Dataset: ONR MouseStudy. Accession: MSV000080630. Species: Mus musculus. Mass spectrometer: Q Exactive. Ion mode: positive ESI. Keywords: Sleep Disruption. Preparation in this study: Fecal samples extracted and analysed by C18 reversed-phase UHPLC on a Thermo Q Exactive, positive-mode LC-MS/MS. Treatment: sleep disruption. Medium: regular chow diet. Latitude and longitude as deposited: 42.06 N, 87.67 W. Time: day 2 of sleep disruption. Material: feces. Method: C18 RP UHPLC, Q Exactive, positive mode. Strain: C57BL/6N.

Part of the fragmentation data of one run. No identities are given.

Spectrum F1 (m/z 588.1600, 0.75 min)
81.0338 8
85.0287 4
126.0373 8
132.0116 12
172.0426 29
173.0444 12
178.1315 4
179.9345 4
200.0381 41
218.0486 4
246.0431 100
246.0664 6
247.0455 5
350.2807 4
429.8096 4

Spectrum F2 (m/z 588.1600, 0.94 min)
51.0282 4
70.0658 5
84.0442 5
99.9566 5
126.0366 6
128.0168 4
132.0115 19
154.0322 5
172.0435 11
174.0227 4
192.8866 7
200.0376 49
201.1242 9
246.0427 100
247.0464 11
282.8200 5
300.9235 6
353.4005 5
387.0067 5
497.3829 7

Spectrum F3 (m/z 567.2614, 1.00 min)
347.1652 3
403.1942 78
404.1967 12
567.2629 100

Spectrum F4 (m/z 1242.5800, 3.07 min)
86.0966 15
100.0299 3
126.0219 21
208.0636 5
227.1433 7
319.2416 16
337.2530 42
338.2565 6
389.8098 4
462.2675 100
463.2727 22
480.2767 24
498.2869 15
516.2999 5
522.4321 4
641.0984 4
715.6892 3
1175.8330 4

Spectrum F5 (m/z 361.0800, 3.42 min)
81.0700 3
95.0857 4
107.0855 4
109.1011 5
162.0552 3
228.0480 100
229.0513 16
256.0428 6
274.0533 20
343.0755 3
361.0848 6

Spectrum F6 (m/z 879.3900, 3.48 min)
72.0811 4
145.0284 24
177.0547 100
178.0580 9
248.1279 4
291.0632 7
323.0913 31
324.0956 5
411.1915 8
422.1617 4
439.1863 20
440.1886 4
615.2333 7

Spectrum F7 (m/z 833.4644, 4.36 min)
86.0970 7
245.0627 26
359.0941 42
377.1045 24
565.8300 7
833.4653 100

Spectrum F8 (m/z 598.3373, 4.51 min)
146.0601 18
162.0551 100
163.0584 9
180.1019 7
190.0499 47
191.0532 5
208.0605 80
209.0640 8
355.2625 4

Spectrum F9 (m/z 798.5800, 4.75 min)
86.0963 4
145.1011 4
149.1326 4
309.2570 51
310.2608 10
337.2524 12
355.2641 51
356.2664 10
373.2740 77
374.2784 13
391.2848 100
392.2887 26

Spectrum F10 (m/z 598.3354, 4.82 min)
146.0600 9
162.0550 97
163.0586 8
190.0498 45
191.0534 5
192.0654 4
208.0605 100
209.0640 9
355.2632 26
356.2662 6

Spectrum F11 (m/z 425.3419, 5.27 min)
59.0496 26
69.0702 33
81.0701 68
85.0286 44
93.0700 37
95.0856 100
105.0700 31
107.0856 58
109.1012 79
119.0857 49
121.1010 61
123.1168 29
133.1012 56
135.1168 45
145.1014 41
147.1168 48
149.1325 35
151.0752 26
159.1171 37
161.1324 53
165.0911 84
173.1326 31
175.1479 41
177.1640 25
187.1481 26
189.1640 37
201.1638 40
425.3453 58

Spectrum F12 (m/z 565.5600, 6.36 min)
91.9288 3
126.0222 4
165.0915 11
281.2943 33
282.2779 92
282.3056 4
283.2829 20
299.3045 15
309.3253 24
310.3091 100
311.3128 17
327.3358 18
565.5662 10
